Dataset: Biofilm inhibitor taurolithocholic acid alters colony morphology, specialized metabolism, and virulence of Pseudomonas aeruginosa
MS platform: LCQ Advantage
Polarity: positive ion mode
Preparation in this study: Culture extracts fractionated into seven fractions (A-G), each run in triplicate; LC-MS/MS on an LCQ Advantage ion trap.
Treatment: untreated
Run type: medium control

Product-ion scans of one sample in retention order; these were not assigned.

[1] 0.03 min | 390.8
strong (>30%): 148.9 166.7 278.6
medium (5-30%): 112.6 259.5 260.4

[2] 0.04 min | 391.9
strong (>30%): 148.9 166.7 260.4 278.6
medium (5-30%): 259.5
weak (<5%): 112.6

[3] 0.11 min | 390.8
strong (>30%): 148.9 166.6 278.7
medium (5-30%): 260.4

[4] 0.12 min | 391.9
strong (>30%): 148.9 166.7 260.3 278.6
medium (5-30%): 112.7 258.8 277.8

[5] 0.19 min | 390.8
strong (>30%): 148.9 166.6 260.3 278.6
weak (<5%): 112.6

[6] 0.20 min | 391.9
strong (>30%): 148.9 166.6 260.5 278.7
medium (5-30%): 259.7 278.1
weak (<5%): 112.5

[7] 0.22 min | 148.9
strong (>30%): 148.8
weak (<5%): 72.7 104.6 105.4 121.8 130.6 131.6

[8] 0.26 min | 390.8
strong (>30%): 148.9 166.7 278.6
medium (5-30%): 260.0 260.6
weak (<5%): 277.9

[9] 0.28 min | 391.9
strong (>30%): 148.9 166.6 260.4 278.6
medium (5-30%): 112.5 259.7

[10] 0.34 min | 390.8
strong (>30%): 148.9 166.6 278.6
medium (5-30%): 259.8 260.5
weak (<5%): 112.6

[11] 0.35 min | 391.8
strong (>30%): 148.9 260.5 278.6
medium (5-30%): 166.7 259.8
weak (<5%): 112.5

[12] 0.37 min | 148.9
strong (>30%): 148.9
weak (<5%): 72.8 104.9 106.8 107.8 120.8 121.6 131.7

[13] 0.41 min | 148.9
strong (>30%): 148.9
medium (5-30%): 130.6
weak (<5%): 72.5 86.9 102.5 120.6 131.8

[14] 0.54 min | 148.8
strong (>30%): 148.9
medium (5-30%): 130.4
weak (<5%): 120.9 129.5 147.1

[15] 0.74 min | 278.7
strong (>30%): 148.9 204.5
medium (5-30%): 166.4 202.1 203.8 260.9 279.0
weak (<5%): 122.7 222.9

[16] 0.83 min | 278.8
strong (>30%): 166.6 204.5
medium (5-30%): 148.7 203.2 221.0 261.1 278.7

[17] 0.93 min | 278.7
strong (>30%): 148.8 166.7 204.3 278.3
medium (5-30%): 117.6 122.7 202.1 232.5 242.9 250.8 257.0 261.0 279.1
weak (<5%): 160.6

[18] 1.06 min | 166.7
strong (>30%): 148.8 166.8
medium (5-30%): 104.7 122.8 138.7
weak (<5%): 120.7

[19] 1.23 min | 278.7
strong (>30%): 148.8 166.5 204.5 260.6
medium (5-30%): 115.6 163.6 171.9 219.9 221.8 236.2 248.8 278.9
weak (<5%): 156.6

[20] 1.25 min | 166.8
strong (>30%): 148.8 166.8
medium (5-30%): 120.7 138.7 149.5
weak (<5%): 104.9 136.8

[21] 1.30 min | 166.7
strong (>30%): 148.9 166.8
medium (5-30%): 104.7 110.7
weak (<5%): 106.7 120.6 122.8

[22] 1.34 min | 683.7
strong (>30%): 358.4 428.7
medium (5-30%): 238.3 354.7 444.5 683.8
weak (<5%): 298.2 665.5

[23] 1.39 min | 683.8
strong (>30%): 428.7
medium (5-30%): 238.4 354.7 358.3
weak (<5%): 224.7 683.8

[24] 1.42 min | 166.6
strong (>30%): 148.8 166.8
medium (5-30%): 104.8 108.8
weak (<5%): 119.7 124.8 139.0 149.7

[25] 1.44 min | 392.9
strong (>30%): 148.9 149.9 166.6 261.4 278.8 279.7
medium (5-30%): 112.5 113.5 167.6 260.3 278.1 280.8
weak (<5%): 150.9 277.5

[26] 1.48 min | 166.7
strong (>30%): 148.8 166.8
medium (5-30%): 138.7
weak (<5%): 122.8

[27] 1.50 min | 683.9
strong (>30%): 428.7
medium (5-30%): 284.6 354.7 358.4 444.8 683.8
weak (<5%): 371.9

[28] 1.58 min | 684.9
strong (>30%): 428.7 429.7
medium (5-30%): 354.9 355.9 358.3 359.4 666.5 684.9
weak (<5%): 284.4 444.7

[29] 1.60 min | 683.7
strong (>30%): 428.8
medium (5-30%): 342.4 354.6 357.8 358.4 683.9

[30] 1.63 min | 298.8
strong (>30%): 234.8 252.7 279.5 280.7 298.9
medium (5-30%): 95.5 120.9 122.8 139.7 153.1 199.8 223.7 238.8 265.9

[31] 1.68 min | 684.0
strong (>30%): 428.7
medium (5-30%): 354.8 358.4 683.7
weak (<5%): 284.6 444.5

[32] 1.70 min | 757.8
strong (>30%): 298.4 358.5 428.7 502.7
medium (5-30%): 266.6 280.9 282.3 297.3 325.0 354.8 414.7 757.8
weak (<5%): 284.6 444.8

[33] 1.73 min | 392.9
strong (>30%): 148.8 149.9 166.7 261.2 278.7 279.6
medium (5-30%): 150.9 167.7 168.7 256.8 260.1 262.5 280.7
weak (<5%): 112.6

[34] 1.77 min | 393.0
strong (>30%): 148.8 149.8 166.6 260.4 261.4 278.6 279.7
medium (5-30%): 112.3 150.8 167.7 168.7 258.9 262.4 280.7

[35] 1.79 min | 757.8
strong (>30%): 298.4 428.7 502.6
medium (5-30%): 280.9 282.6 354.7 358.5 414.7 758.0
weak (<5%): 266.7

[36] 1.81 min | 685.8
strong (>30%): 428.7 429.8 430.8
medium (5-30%): 286.6 354.7 355.8 358.4 359.5 360.5 445.7 667.4 685.8
weak (<5%): 238.4 356.7

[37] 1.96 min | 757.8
strong (>30%): 298.5 358.3 428.7 502.8
medium (5-30%): 266.7 280.8 282.6 297.9 342.6 344.6 354.7 414.7 502.1 740.6

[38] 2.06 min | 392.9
strong (>30%): 148.9 261.4 278.8 279.7
medium (5-30%): 149.9 166.6 167.6 259.8 260.6 391.1
weak (<5%): 112.5 168.8 280.6 374.7

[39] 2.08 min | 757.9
strong (>30%): 298.4 428.7 502.6
medium (5-30%): 266.8 281.0 282.6 354.7 358.3 414.8 499.1 501.8 552.0
weak (<5%): 312.7 726.2

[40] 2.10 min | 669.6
strong (>30%): 412.0 439.5 454.7 489.3 546.6 650.9
medium (5-30%): 500.0 652.4

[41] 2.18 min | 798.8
strong (>30%): 797.2 799.1
medium (5-30%): 416.3 525.2 666.8 684.2 780.8

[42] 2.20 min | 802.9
strong (>30%): 519.7 613.9 742.6 754.7 801.0
medium (5-30%): 476.0 511.0 637.3 689.3 714.8 729.9 770.4 784.1 785.0

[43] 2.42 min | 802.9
strong (>30%): 256.4 714.2 803.3
medium (5-30%): 285.9 362.0 545.2 684.1 764.2 786.1 801.3

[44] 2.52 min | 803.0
strong (>30%): 412.9 503.2
medium (5-30%): 358.4 459.1 522.2 538.9 582.2 621.0 638.3 755.1 756.2 783.8 802.9
weak (<5%): 587.0

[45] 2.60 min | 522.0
strong (>30%): 390.7
medium (5-30%): 351.4 395.3 409.5 505.6 522.0
weak (<5%): 468.2

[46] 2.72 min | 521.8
strong (>30%): 409.6 521.9
medium (5-30%): 180.8 239.6 269.9 296.6 299.4 351.2 366.0 395.5 397.1 451.1 503.0 504.8

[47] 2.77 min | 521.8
strong (>30%): 282.7 390.7 395.7 409.6 504.5
medium (5-30%): 298.6 300.4 333.4 339.8 365.4 489.8 502.7 505.5 522.1

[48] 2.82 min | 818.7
strong (>30%): 266.6 360.8 474.7 771.8 799.8 817.2
medium (5-30%): 475.9 508.6 635.0

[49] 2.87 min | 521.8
strong (>30%): 409.5
medium (5-30%): 212.6 297.6 341.7 346.8 351.4 373.8 395.4 411.3 489.3 499.0 503.6 504.7 521.7

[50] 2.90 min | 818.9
strong (>30%): 565.9 594.9 687.6 816.8
medium (5-30%): 595.7 667.0 689.7 800.2 819.2

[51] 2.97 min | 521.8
strong (>30%): 285.0 298.1 365.4 395.3 408.7 409.7 498.5 504.5 513.1 522.1
medium (5-30%): 300.7 314.5 341.3 391.6

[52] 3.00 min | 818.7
strong (>30%): 256.9 466.9 472.7 478.2 508.7 558.8 653.2 715.7 818.5
medium (5-30%): 489.8 729.8 781.5 784.9 786.3

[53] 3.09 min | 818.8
strong (>30%): 287.0 427.8 441.0 475.9 627.6 819.2
medium (5-30%): 372.8 383.2 536.7 547.0 638.6 676.3 706.8
weak (<5%): 733.2

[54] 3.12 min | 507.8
strong (>30%): 165.6 369.9 381.5 391.9 395.5 424.2 459.0 490.1
medium (5-30%): 253.9 260.9 310.8 337.2 391.0 437.0

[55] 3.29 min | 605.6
strong (>30%): 549.4 605.2
medium (5-30%): 426.2 493.0
weak (<5%): 410.4 418.1 441.2 493.6 531.2 599.1

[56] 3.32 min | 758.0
strong (>30%): 298.5 358.3 428.6 502.6
medium (5-30%): 280.9 312.7 344.4 354.9 460.3 534.2 637.7 758.0
weak (<5%): 414.4

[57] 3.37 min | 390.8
strong (>30%): 148.8 166.6 260.3 278.6

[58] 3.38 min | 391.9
strong (>30%): 148.9 260.4 278.6
medium (5-30%): 112.5 166.6 259.7

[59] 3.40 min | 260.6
strong (>30%): 183.8 214.5 241.8 242.7 260.8
medium (5-30%): 135.4 142.7 148.9 184.6 224.6 227.4 232.5 240.1 243.9

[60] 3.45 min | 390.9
strong (>30%): 148.9 166.7 278.6
medium (5-30%): 260.3

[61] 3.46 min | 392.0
strong (>30%): 148.9 260.3 278.6
medium (5-30%): 112.6 166.6

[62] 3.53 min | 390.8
strong (>30%): 148.8 166.6 278.6
medium (5-30%): 260.4

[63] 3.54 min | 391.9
strong (>30%): 148.9 260.3 278.7
medium (5-30%): 112.6 166.7
weak (<5%): 258.8

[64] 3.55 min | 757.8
strong (>30%): 297.9 298.7 312.7 358.4 428.6 502.7
medium (5-30%): 280.8 282.4 440.1 443.9 444.8 656.2 668.8 725.0

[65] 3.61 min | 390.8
strong (>30%): 148.9 166.7 278.7
medium (5-30%): 112.4 260.4
weak (<5%): 180.6

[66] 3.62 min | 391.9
strong (>30%): 148.9 166.6 260.5 278.6
medium (5-30%): 112.5 259.8

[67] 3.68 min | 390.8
strong (>30%): 148.8 166.7 278.6
medium (5-30%): 259.8 260.5
weak (<5%): 112.5

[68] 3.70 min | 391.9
strong (>30%): 148.8 166.6 260.5 278.6
medium (5-30%): 112.5 259.8

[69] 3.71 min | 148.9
strong (>30%): 148.8
weak (<5%): 44.8 100.0 100.8 101.7 116.5 120.4 129.5 130.8 134.0 147.2

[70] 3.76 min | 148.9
strong (>30%): 148.9
medium (5-30%): 100.8 116.6
weak (<5%): 85.6 90.8 99.5 103.8 104.9 130.1 132.8 134.5

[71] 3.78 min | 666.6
strong (>30%): 440.6 634.1 649.0
medium (5-30%): 457.9 609.9 625.7

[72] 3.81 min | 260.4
strong (>30%): 147.0 196.9 224.8 232.6 242.7 243.7
medium (5-30%): 141.8 154.7 168.8 187.9 213.3 214.1 227.9 248.5

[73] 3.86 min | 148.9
strong (>30%): 148.8
medium (5-30%): 100.3 130.7
weak (<5%): 73.0 85.7 92.7 102.8 116.6 120.8

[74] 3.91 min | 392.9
strong (>30%): 148.9 261.5 278.7 279.7
medium (5-30%): 112.7 149.8 150.9 166.7 167.6 259.6 260.5
weak (<5%): 168.7 280.7

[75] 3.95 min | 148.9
strong (>30%): 148.8
medium (5-30%): 130.7 132.8
weak (<5%): 72.6 84.5 85.7 90.2 100.0 102.9 105.0 116.5 121.9 134.5

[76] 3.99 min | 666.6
strong (>30%): 453.8 454.9 500.4 543.7 553.8 610.6 666.9

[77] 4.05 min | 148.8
strong (>30%): 148.8
medium (5-30%): 72.7 116.6
weak (<5%): 85.6 107.0 121.6 129.8 130.8 131.7 132.7 134.7

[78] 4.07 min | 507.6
strong (>30%): 391.7 395.6 475.7 507.3
medium (5-30%): 158.9 167.8 289.2 337.1 381.4 390.5 398.3 418.9 488.3 490.8

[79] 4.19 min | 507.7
strong (>30%): 303.1 334.4 381.5 395.6 427.4 462.8 464.1 491.0 508.0
medium (5-30%): 359.1 371.7 391.6 448.0 474.5

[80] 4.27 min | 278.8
strong (>30%): 148.8 166.2 166.8 203.8 204.5 278.8
medium (5-30%): 95.0 111.7 115.6 124.0 146.9 203.1 241.2 261.6

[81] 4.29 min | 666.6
strong (>30%): 438.7 601.2 635.1
medium (5-30%): 600.4

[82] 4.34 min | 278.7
strong (>30%): 148.9 166.5 204.5 278.8
medium (5-30%): 197.9 202.3 246.5 249.5 260.8
weak (<5%): 222.7

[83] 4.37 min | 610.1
strong (>30%): 354.8 609.7
medium (5-30%): 298.5 386.4 592.5
weak (<5%): 370.8 576.8

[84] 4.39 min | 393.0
strong (>30%): 148.9 149.9 260.5 261.4 278.7 279.7
medium (5-30%): 112.5 150.9 166.6 167.6 168.7 259.6 280.7
weak (<5%): 113.6

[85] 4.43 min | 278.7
strong (>30%): 148.8 166.5 204.5 278.9
medium (5-30%): 85.5 162.7 233.9 237.1 242.4 258.8 259.8 260.7 261.5 264.7

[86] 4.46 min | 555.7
strong (>30%): 265.4 372.9 374.1 390.7 506.4 517.9 520.3 537.7 547.6 556.1
medium (5-30%): 284.9 333.1 512.1 528.0

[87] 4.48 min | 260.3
strong (>30%): 184.7 224.7 227.7 242.0 242.7 260.0
medium (5-30%): 135.6 140.6 146.9 176.8 182.7 213.8 217.9 245.8

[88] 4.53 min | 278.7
strong (>30%): 148.9 166.9 204.5
medium (5-30%): 142.5 162.9 166.3 180.4 221.9 242.4 245.4 248.6 250.2 260.7 278.7

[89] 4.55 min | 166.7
strong (>30%): 119.8 148.8 166.8
medium (5-30%): 121.0 134.4 149.5 165.1
weak (<5%): 123.9

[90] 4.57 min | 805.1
strong (>30%): 413.0 413.9
medium (5-30%): 768.2 805.3

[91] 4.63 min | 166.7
strong (>30%): 119.8 148.7 166.8
medium (5-30%): 121.0 164.6
